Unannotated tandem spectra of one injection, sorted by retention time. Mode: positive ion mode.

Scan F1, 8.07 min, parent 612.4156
**over 33%** 612.4122
**8 to 33%** 609.3380; 610.3409

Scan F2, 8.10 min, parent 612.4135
**over 33%** 612.4137
**8 to 33%** 609.3359
**up to 8%** 610.3422

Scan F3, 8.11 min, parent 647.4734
**over 33%** 647.4718
**8 to 33%** 337.1038; 612.4125
**up to 8%** 612.9174

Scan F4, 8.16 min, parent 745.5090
**over 33%** 745.5087
**up to 8%** 184.0726

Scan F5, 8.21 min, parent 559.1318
**over 33%** 559.1314
**up to 8%** 223.0626; 357.0591

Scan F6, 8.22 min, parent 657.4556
**over 33%** 657.4557

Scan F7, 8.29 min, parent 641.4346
**over 33%** 641.4353
**up to 8%** 337.1008

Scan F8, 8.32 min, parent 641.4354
**over 33%** 641.4344
**up to 8%** 121.0131; 337.1016

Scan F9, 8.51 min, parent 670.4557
**over 33%** 670.4575

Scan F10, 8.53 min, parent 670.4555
**over 33%** 670.4564

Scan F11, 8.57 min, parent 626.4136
**over 33%** 623.0341
**8 to 33%** 541.0086; 624.0334; 626.4116
**up to 8%** 559.0204; 622.0302

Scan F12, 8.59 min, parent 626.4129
**over 33%** 623.0348
**8 to 33%** 541.0109; 624.0362
**up to 8%** 626.4149

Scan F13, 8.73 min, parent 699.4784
**over 33%** 699.4798
**up to 8%** 699.3994

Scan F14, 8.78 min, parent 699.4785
**over 33%** 699.4788
**up to 8%** 117.0910

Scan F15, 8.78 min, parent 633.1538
**over 33%** 633.1509
**up to 8%** 184.8876; 223.0617; 356.0682; 357.0688

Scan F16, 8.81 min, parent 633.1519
**over 33%** 633.1517
**up to 8%** 73.0470; 223.0627; 268.9990; 281.0508; 282.0474; 283.0511; 301.0621; 343.0124; 355.0709; 356.0721; 357.0656; 630.4128

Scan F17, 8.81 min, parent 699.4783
**over 33%** 699.4781
**up to 8%** 365.1332

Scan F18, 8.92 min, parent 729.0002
**over 33%** 729.0010
**8 to 33%** 725.5046; 725.8342
**up to 8%** 216.9188; 284.8145; 726.4988

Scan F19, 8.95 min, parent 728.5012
**over 33%** 728.4996
**up to 8%** 346.7949; 725.4854; 725.8297; 726.1789; 726.4951

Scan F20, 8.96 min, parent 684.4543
**over 33%** 684.4537
**8 to 33%** 661.4592; 680.9474
**up to 8%** 184.8874; 342.7781; 681.4468

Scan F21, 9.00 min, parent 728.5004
**over 33%** 728.4992
**up to 8%** 337.1005; 725.5097; 725.8242; 726.1646

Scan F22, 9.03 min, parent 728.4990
**over 33%** 728.4999
**up to 8%** 337.1067; 338.1063; 725.4851; 725.8280; 726.1611; 726.5137

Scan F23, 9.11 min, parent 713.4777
**over 33%** 713.4747
**8 to 33%** 284.8127
**up to 8%** 387.2410; 409.2739; 690.4779; 690.9681

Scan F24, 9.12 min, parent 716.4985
**over 33%** 713.4745; 713.9739
**8 to 33%** 714.4797
**up to 8%** 284.8101; 679.4695; 690.9594; 714.9854

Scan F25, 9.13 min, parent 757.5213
**over 33%** 757.5206
**8 to 33%** 184.0718

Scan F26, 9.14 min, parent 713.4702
**over 33%** 713.4758
**up to 8%** 337.1057

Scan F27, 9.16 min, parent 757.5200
**over 33%** 757.5212
**up to 8%** 80.9470; 184.0723; 284.8196; 337.0992; 365.1376

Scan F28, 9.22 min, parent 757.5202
**over 33%** 757.5193
**up to 8%** 184.0732; 389.2495; 447.2914

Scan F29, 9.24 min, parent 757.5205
**over 33%** 757.5219
**up to 8%** 184.0720; 284.8131

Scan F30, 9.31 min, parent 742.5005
**over 33%** 742.4981
**up to 8%** 561.3571

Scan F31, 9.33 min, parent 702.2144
**over 33%** 223.0626; 341.0174; 355.0704; 356.0721
**8 to 33%** 147.0651; 225.0431; 266.9996; 281.0509; 282.0467; 283.0555; 297.0817; 299.0606; 342.0215; 357.0703; 359.0276; 371.1044; 429.0902; 430.0877

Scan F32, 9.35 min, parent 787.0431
**over 33%** 787.0427
**up to 8%** 184.0729; 284.8159; 605.5615; 785.5264

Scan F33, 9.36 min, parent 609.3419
**over 33%** 607.3239; 609.3406
**up to 8%** 184.8867; 284.8091; 355.0671

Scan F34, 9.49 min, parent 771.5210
**over 33%** 771.5163
**8 to 33%** 117.0918; 447.2953; 748.5240
**up to 8%** 97.0638; 157.1205; 175.1328; 190.9027; 311.1867; 503.3249; 505.3545; 563.3708; 621.4197; 679.4592; 750.0248

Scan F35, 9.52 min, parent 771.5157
**over 33%** 771.5195
**up to 8%** 284.8083; 505.3377; 622.4192

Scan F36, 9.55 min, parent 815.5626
**over 33%** 815.5627
**up to 8%** 190.9000; 284.8125; 812.9899

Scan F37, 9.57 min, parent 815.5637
**over 33%** 815.5634
**up to 8%** 233.1784; 337.1003

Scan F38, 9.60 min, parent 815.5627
**over 33%** 815.5632
**up to 8%** 186.1216; 337.1078

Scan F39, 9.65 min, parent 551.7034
**over 33%** 551.7095
**8 to 33%** 298.3453; 307.1045

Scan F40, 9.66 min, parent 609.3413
**over 33%** 607.3271; 609.3362
**up to 8%** 365.1406

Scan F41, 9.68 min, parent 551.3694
**over 33%** 551.3699
**8 to 33%** 119.9569; 247.0451

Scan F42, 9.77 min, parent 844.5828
**over 33%** 844.5840
**up to 8%** 190.9012; 337.1165; 841.9054

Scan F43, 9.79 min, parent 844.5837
**over 33%** 844.5828
**up to 8%** 284.8177; 337.1032; 784.1945; 841.9158; 842.5864

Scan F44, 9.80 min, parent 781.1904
**over 33%** 781.1895
**up to 8%** 184.0716; 207.0326; 223.0614; 267.0016; 281.0518; 299.0574; 301.0622; 343.0148; 355.0669; 356.0718; 357.0704; 360.0247; 361.0308; 371.1042; 372.1009; 373.0971; 431.0892

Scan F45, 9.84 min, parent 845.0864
**over 33%** 845.0851
**8 to 33%** 843.5760
**up to 8%** 337.1077; 843.0759

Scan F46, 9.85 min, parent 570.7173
**over 33%** 570.7169
**up to 8%** 490.0097

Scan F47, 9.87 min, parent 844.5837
**over 33%** 844.5829
**up to 8%** 679.4619; 841.9033

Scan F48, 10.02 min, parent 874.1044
**over 33%** 874.1073
**8 to 33%** 872.5986
**up to 8%** 190.9006

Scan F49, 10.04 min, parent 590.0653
**over 33%** 590.0699
**up to 8%** 249.0701

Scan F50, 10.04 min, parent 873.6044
**over 33%** 873.6044
**up to 8%** 190.9023; 679.4554; 871.5848; 872.0956

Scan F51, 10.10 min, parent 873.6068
**over 33%** 873.6047
**up to 8%** 190.9041; 389.2513; 447.2959; 679.4572

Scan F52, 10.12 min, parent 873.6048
**over 33%** 873.6041
**up to 8%** 190.9019; 191.9047; 447.3025

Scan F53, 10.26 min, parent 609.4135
**over 33%** 609.4099
**8 to 33%** 607.3271
**up to 8%** 117.9586; 190.9001; 355.0674

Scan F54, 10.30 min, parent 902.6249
**over 33%** 902.6270
**8 to 33%** 901.6168; 902.1289

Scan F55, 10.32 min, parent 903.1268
**over 33%** 903.1277
**up to 8%** 901.6216

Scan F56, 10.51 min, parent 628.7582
**over 33%** 628.7601
**up to 8%** 355.0755

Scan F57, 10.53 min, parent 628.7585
**over 33%** 628.7587
**up to 8%** 117.9578; 223.0624; 250.8618; 281.0525; 355.0804; 356.0639; 371.1043; 626.0392

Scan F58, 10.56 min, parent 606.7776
**over 33%** 115.0782; 115.9621; 117.0894; 117.9581; 175.1335; 437.1877

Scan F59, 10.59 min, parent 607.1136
**over 33%** 87.0441; 115.9608; 117.0909; 117.9580; 175.1325; 605.4205
**8 to 33%** 115.0741; 605.3027

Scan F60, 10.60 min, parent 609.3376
**over 33%** 607.3266; 609.3416
**8 to 33%** 99.0808; 115.0750; 117.0914; 175.1340
**up to 8%** 81.0311; 108.0826; 115.9643; 117.9570; 266.9953

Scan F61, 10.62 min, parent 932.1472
**over 33%** 932.1482
**up to 8%** 389.2543

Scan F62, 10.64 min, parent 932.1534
**over 33%** 932.1481
**up to 8%** 115.9613; 190.9010

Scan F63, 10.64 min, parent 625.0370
**over 33%** 622.0297
**8 to 33%** 540.0064; 623.0322
**up to 8%** 477.9900

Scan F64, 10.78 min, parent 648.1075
**over 33%** 648.1082
**8 to 33%** 337.1067
**up to 8%** 115.9632; 117.9570; 174.0700; 338.1068

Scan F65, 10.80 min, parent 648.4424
**over 33%** 648.4406
**8 to 33%** 337.1050
**up to 8%** 115.9610; 117.9598; 158.9873; 175.1310; 233.1158

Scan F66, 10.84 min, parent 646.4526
**over 33%** 115.9633; 117.9608; 119.9552; 155.0766; 203.0926; 233.1097; 337.1022; 389.2483; 467.3075

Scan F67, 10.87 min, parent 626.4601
**over 33%** 623.0333
**8 to 33%** 541.0109; 624.0349
**up to 8%** 559.0209

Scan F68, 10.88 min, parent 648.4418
**over 33%** 648.4412
**up to 8%** 115.9635; 117.9581; 175.1316; 191.0251; 307.1073; 337.1065; 389.2467; 438.2918; 496.3293; 505.3340; 525.3599; 554.3713; 563.3690; 599.3127

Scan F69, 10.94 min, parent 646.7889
**over 33%** 117.0893; 117.9610; 307.1090; 331.2111; 337.1049; 380.2487; 389.2554; 505.3392; 563.3797; 621.4320

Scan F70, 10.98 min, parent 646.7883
**over 33%** 337.1038; 496.3245
**8 to 33%** 115.9627; 157.1040; 380.7465; 409.2673; 467.3070

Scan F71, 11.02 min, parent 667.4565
**over 33%** 667.4541
**up to 8%** 115.9628; 609.3525

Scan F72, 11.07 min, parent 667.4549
**over 33%** 667.4557
**up to 8%** 115.9619; 117.9590; 365.1357

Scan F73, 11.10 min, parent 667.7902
**over 33%** 667.7889
**up to 8%** 496.3308

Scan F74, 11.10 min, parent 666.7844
**over 33%** 666.7833
**8 to 33%** 117.9544; 157.1213

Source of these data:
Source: Homo sapiens
MS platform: maXis
Method: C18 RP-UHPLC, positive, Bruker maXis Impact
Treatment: before probiotic supplement
Material: vaginal swab
Clinical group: pregnant
Title: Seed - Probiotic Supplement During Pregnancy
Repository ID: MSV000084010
